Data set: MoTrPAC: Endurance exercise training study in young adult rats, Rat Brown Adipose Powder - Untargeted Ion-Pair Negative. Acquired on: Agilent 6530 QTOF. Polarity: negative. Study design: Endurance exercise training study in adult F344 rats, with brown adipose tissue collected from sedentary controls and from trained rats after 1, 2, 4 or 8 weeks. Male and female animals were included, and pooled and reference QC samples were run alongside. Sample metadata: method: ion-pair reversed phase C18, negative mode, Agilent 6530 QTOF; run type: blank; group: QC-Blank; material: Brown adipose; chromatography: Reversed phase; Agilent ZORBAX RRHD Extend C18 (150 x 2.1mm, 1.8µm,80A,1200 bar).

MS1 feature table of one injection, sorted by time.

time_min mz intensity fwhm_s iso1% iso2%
6.29 593.020 1.8e3 11 - -
6.29 556.874 1.8e3 5 - -
6.29 543.005 1.6e3 10 - -
6.29 284.992 1.6e3 13 - -
6.29 608.961 1.6e3 9 - -
6.29 194.960 1.5e3 8 - -
6.31 506.005 3.8e3 10 - -
6.31 412.932 3.6e3 21 - -
6.31 235.979 2.8e3 24 - -
6.31 212.924 2.7e3 8 - -
6.31 185.044 2.4e3 8 - -
6.31 552.905 2.4e3 5 - -
6.31 502.892 2.4e3 11 - -
6.31 432.956 2.1e3 18 - -
6.31 373.011 2.1e3 53 - -
6.31 523.977 2.0e3 10 - -
6.31 428.938 2.0e3 6 - -
6.31 314.874 1.9e3 7 - -
6.31 261.030 1.9e3 10 - -
6.31 404.967 1.6e3 5 - -
6.31 617.931 1.6e3 10 - -
6.33 133.925 2.4e3 97 - -
6.33 418.958 2.1e3 4 - -
6.34 371.003 2.3e3 12 - -
6.34 411.020 2.1e3 11 - -
6.34 493.941 1.7e3 10 - -
6.34 544.955 1.7e3 13 - -
6.36 365.965 4.8e3 8 - -
6.36 535.990 4.8e3 9 - -
6.36 502.969 3.6e3 13 - -
6.36 428.997 3.4e3 5 - -
6.36 190.003 3.3e3 7 - -
6.36 413.978 3.1e3 6 - -
6.36 420.969 3.1e3 11 - -
6.36 519.959 2.4e3 20 - -
6.36 174.957 2.4e3 11 - -
6.36 653.044 2.3e3 6 - -
6.36 342.991 1.8e3 10 - -
6.36 367.961 1.7e3 8 - -
6.36 411.937 1.6e3 10 - -
